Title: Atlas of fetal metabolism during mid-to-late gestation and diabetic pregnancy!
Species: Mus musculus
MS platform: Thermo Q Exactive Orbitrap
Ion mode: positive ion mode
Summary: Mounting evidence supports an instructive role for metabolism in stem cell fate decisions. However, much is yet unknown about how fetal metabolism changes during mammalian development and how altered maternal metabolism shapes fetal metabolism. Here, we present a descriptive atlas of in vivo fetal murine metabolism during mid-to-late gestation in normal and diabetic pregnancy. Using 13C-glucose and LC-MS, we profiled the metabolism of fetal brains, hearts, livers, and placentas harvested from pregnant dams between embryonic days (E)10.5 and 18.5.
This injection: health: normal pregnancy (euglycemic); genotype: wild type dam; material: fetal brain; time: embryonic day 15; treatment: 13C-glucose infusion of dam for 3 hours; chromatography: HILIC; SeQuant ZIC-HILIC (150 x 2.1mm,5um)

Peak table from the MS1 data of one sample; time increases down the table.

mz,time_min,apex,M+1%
335.0731,8.99,1.4e5,-
248.0873,8.99,9.6e4,-
422.9778,8.99,8.1e4,-
522.0407,8.99,6.8e4,-
618.0732,8.99,6.3e4,-
142.0096,8.99,5.7e4,-
305.1085,8.99,4.4e4,-
308.1089,8.99,3.9e4,-
212.1145,8.99,3.6e4,-
620.0170,8.99,3.3e4,-
179.0484,8.99,3.0e4,-
380.1576,8.99,2.7e4,-
706.2253,8.99,2.3e4,-
311.0998,8.99,2.1e4,-
307.9429,8.99,2.0e4,-
76.0214,8.99,1.8e4,-
212.1775,9.04,1.6e5,-
233.1129,9.04,7.4e4,-
617.8223,9.04,6.2e4,-
543.0743,9.04,5.1e4,-
308.0722,9.04,4.7e4,-
465.0772,9.04,4.6e4,-
502.9432,9.04,4.4e4,-
308.2348,9.04,4.0e4,-
212.0725,9.04,3.8e4,-
476.0924,9.04,3.6e4,-
270.0638,9.04,3.3e4,-
212.0322,9.04,3.2e4,-
311.0898,9.04,3.0e4,-
600.9205,9.04,2.9e4,-
403.0036,9.04,2.8e4,-
293.0972,9.04,2.4e4,-
142.0135,9.04,2.4e4,-
176.0916,9.04,2.3e4,-
221.0243,9.04,1.6e4,-
77.0219,9.04,1.4e4,-
171.1725,9.04,1.2e4,-
238.1796,9.04,1.1e4,-
402.0555,9.10,1.7e5,22
256.1022,9.10,1.6e5,7
